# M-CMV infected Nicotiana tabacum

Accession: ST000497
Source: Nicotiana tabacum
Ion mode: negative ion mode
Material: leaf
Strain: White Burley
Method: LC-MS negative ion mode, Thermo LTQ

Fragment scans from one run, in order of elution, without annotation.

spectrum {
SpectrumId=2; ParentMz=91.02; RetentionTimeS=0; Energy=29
# mz, Abund
90.82, 100
71.89, 1
70.88, 1
75.00, 1
}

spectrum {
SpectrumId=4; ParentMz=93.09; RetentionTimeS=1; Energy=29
# mz, Abund
92.73, 100
72.93, 1
}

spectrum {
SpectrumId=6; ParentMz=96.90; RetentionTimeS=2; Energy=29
# mz, Abund
96.77, 100
52.72, 3
}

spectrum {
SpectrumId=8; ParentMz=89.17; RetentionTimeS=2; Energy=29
# mz, Abund
88.79, 100
87.95, 4
}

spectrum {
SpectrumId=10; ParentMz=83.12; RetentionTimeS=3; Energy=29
# mz, Abund
82.69, 100
}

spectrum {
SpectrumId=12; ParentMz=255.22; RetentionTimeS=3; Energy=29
# mz, Abund
255.23, 100
211.01, 27
237.20, 22
241.06, 9
236.07, 9
231.81, 8
193.11, 6
197.02, 6
219.07, 5
225.21, 4
234.58, 4
140.78, 4
153.79, 3
229.14, 3
179.13, 2
222.01, 2
214.11, 2
238.01, 2
}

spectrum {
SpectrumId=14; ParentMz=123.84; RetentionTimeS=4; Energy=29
# mz, Abund
61.61, 100
123.79, 78
79.50, 73
104.92, 14
103.82, 8
}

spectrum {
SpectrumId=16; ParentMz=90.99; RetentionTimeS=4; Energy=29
# mz, Abund
90.76, 100
89.98, 9
}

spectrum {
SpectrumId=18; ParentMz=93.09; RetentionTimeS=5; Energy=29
# mz, Abund
92.81, 100
60.01, 1
}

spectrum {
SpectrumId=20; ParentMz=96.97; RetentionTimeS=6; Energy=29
# mz, Abund
96.72, 100
52.79, 2
}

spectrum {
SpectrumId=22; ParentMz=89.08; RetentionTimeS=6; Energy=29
# mz, Abund
88.74, 100
87.79, 6
}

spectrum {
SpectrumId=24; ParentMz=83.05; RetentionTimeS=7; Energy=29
# mz, Abund
82.74, 100
}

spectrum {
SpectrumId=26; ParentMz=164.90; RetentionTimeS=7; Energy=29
# mz, Abund
148.83, 100
101.90, 87
120.78, 83
136.96, 78
135.89, 46
165.14, 30
74.90, 28
146.93, 26
133.09, 26
102.81, 22
131.92, 18
121.84, 15
119.83, 15
100.91, 13
146.07, 13
105.02, 13
93.01, 9
73.78, 8
}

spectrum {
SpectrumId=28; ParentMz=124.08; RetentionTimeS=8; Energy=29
# mz, Abund
61.75, 100
79.48, 74
123.84, 43
104.79, 9
103.91, 6
96.74, 4
60.00, 3
91.77, 3
}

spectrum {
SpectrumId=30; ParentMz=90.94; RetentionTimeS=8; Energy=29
# mz, Abund
90.86, 100
89.97, 8
}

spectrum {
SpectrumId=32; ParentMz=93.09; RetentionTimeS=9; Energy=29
# mz, Abund
92.76, 100
91.82, 3
}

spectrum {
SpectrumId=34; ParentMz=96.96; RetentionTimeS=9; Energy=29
# mz, Abund
96.71, 100
52.63, 4
}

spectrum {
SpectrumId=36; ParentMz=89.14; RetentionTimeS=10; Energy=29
# mz, Abund
88.84, 100
87.91, 6
}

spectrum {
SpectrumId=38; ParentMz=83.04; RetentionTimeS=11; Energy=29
# mz, Abund
82.88, 100
82.28, 9
}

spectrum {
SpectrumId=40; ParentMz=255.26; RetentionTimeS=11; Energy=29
# mz, Abund
255.26, 100
237.16, 47
241.61, 40
236.26, 33
238.16, 27
140.98, 23
193.01, 20
210.76, 15
192.03, 10
208.90, 9
185.90, 7
137.04, 7
226.99, 6
118.63, 6
182.89, 5
211.96, 5
231.08, 3
179.05, 3
}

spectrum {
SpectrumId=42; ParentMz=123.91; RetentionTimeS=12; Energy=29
# mz, Abund
61.79, 100
79.76, 69
123.73, 63
79.08, 18
104.85, 13
105.94, 6
103.64, 3
59.87, 3
109.67, 2
}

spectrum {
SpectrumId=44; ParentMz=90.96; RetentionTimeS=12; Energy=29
# mz, Abund
90.85, 100
89.98, 7
}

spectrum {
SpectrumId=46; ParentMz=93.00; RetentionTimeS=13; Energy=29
# mz, Abund
92.68, 100
73.96, 1
}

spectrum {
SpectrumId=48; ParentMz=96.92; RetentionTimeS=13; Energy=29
# mz, Abund
96.59, 100
52.71, 3
}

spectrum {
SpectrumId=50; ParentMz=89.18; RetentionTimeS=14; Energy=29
# mz, Abund
70.89, 100
60.91, 60
}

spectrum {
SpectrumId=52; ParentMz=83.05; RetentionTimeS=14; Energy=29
# mz, Abund
82.76, 100
}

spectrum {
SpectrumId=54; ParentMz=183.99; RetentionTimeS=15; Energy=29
# mz, Abund
165.01, 100
138.90, 93
88.91, 83
165.88, 39
140.99, 36
120.73, 34
121.82, 20
68.68, 19
155.92, 19
119.82, 17
166.87, 17
145.98, 16
139.66, 15
183.88, 11
154.95, 11
112.88, 10
116.00, 9
124.11, 8
}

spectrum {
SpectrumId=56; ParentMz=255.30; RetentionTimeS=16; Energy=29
# mz, Abund
255.35, 100
237.14, 42
236.05, 28
213.09, 17
238.25, 12
168.17, 12
212.37, 10
246.90, 10
225.22, 9
137.61, 9
235.17, 8
178.76, 6
192.90, 5
234.42, 5
153.76, 5
101.11, 4
209.28, 4
197.09, 3
}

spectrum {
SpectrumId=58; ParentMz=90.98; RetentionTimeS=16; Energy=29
# mz, Abund
90.62, 100
88.92, 1
70.89, 1
72.97, 1
}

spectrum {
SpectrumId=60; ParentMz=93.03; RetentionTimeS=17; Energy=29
# mz, Abund
92.61, 100
}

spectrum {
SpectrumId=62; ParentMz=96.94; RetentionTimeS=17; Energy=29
# mz, Abund
96.78, 100
52.76, 5
}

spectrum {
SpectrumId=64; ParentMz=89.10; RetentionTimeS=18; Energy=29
# mz, Abund
88.86, 100
87.87, 6
}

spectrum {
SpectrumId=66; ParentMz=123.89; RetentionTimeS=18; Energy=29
# mz, Abund
61.67, 100
79.54, 85
123.88, 71
105.00, 10
59.94, 10
105.93, 6
103.88, 3
121.11, 2
91.70, 2
}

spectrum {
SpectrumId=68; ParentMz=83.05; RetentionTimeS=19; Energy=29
# mz, Abund
82.81, 100
}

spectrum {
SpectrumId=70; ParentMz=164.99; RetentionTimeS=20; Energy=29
# mz, Abund
148.84, 100
101.86, 89
120.70, 88
136.91, 73
73.69, 29
164.89, 25
132.98, 24
135.93, 24
102.87, 22
147.08, 22
92.86, 18
118.94, 18
86.71, 17
146.13, 15
122.00, 13
100.91, 12
74.84, 12
118.03, 9
}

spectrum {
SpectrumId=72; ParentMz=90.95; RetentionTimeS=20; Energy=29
# mz, Abund
90.75, 100
72.89, 1
}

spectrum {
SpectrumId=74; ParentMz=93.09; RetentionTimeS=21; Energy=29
# mz, Abund
92.84, 100
72.92, 1
}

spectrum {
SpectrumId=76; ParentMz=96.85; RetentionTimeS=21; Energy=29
# mz, Abund
96.68, 100
52.70, 3
}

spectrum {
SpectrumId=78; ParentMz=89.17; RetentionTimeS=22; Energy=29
# mz, Abund
88.85, 100
87.87, 5
}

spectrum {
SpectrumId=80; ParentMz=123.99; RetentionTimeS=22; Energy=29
# mz, Abund
61.70, 100
79.49, 77
123.86, 48
104.83, 15
59.73, 3
92.83, 3
}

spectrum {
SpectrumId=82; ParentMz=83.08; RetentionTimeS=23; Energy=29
# mz, Abund
82.75, 100
81.59, 1
}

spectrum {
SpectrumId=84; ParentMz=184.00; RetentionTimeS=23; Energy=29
# mz, Abund
165.00, 100
138.97, 76
88.82, 59
120.77, 49
165.92, 48
139.93, 39
141.01, 33
154.52, 24
68.71, 21
145.93, 19
121.78, 17
155.12, 16
90.69, 15
91.80, 14
167.03, 14
146.99, 13
123.90, 11
132.65, 10
}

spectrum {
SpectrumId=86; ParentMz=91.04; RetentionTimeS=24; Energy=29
# mz, Abund
90.78, 100
89.89, 6
}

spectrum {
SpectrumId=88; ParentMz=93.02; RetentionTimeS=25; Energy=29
# mz, Abund
92.70, 100
73.96, 1
}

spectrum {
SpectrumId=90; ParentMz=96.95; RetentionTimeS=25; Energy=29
# mz, Abund
96.70, 100
52.75, 3
}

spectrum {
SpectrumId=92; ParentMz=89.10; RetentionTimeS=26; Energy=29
# mz, Abund
88.76, 100
87.70, 7
}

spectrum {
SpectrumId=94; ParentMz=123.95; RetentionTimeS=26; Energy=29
# mz, Abund
61.77, 100
123.84, 67
79.83, 61
104.84, 17
79.07, 11
103.77, 8
92.94, 8
59.90, 2
}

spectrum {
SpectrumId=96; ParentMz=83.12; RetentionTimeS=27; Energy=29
# mz, Abund
82.70, 100
}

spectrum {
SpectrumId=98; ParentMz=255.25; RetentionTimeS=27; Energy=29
# mz, Abund
255.41, 100
237.03, 48
238.09, 23
211.14, 11
224.15, 9
199.20, 9
225.10, 8
235.79, 8
113.09, 7
210.33, 5
234.51, 4
212.80, 4
123.87, 3
114.02, 3
164.09, 2
165.00, 2
137.13, 2
197.06, 2
}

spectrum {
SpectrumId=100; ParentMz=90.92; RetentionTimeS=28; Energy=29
# mz, Abund
90.76, 100
72.91, 1
}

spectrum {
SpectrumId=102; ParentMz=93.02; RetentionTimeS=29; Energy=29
# mz, Abund
92.82, 100
60.90, 1
73.94, 1
}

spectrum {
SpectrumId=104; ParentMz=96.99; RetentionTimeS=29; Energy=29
# mz, Abund
96.67, 100
52.78, 4
}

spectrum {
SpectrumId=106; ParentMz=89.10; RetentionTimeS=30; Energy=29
# mz, Abund
88.73, 100
70.96, 1
}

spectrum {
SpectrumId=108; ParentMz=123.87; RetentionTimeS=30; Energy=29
# mz, Abund
61.72, 100
79.64, 81
123.83, 62
104.77, 11
91.72, 4
103.81, 3
105.78, 2
}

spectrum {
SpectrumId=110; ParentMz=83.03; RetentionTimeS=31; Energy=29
# mz, Abund
82.77, 100
81.84, 4
}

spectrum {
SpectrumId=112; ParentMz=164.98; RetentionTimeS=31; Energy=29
# mz, Abund
101.81, 100
120.78, 98
137.02, 60
148.84, 55
164.98, 44
74.78, 25
135.88, 24
146.79, 21
100.86, 21
132.89, 18
73.87, 17
135.14, 17
121.91, 16
102.86, 16
133.90, 16
59.81, 10
92.98, 10
75.79, 10
}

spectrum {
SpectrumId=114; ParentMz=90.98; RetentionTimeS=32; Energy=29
# mz, Abund
90.74, 100
89.95, 8
}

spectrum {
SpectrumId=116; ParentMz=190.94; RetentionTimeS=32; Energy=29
# mz, Abund
110.83, 100
172.85, 26
}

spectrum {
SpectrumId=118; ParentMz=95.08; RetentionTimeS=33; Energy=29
# mz, Abund
94.87, 100
85.83, 3
63.80, 3
58.73, 3
}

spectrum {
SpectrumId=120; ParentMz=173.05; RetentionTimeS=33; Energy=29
# mz, Abund
128.88, 100
110.93, 58
84.85, 3
}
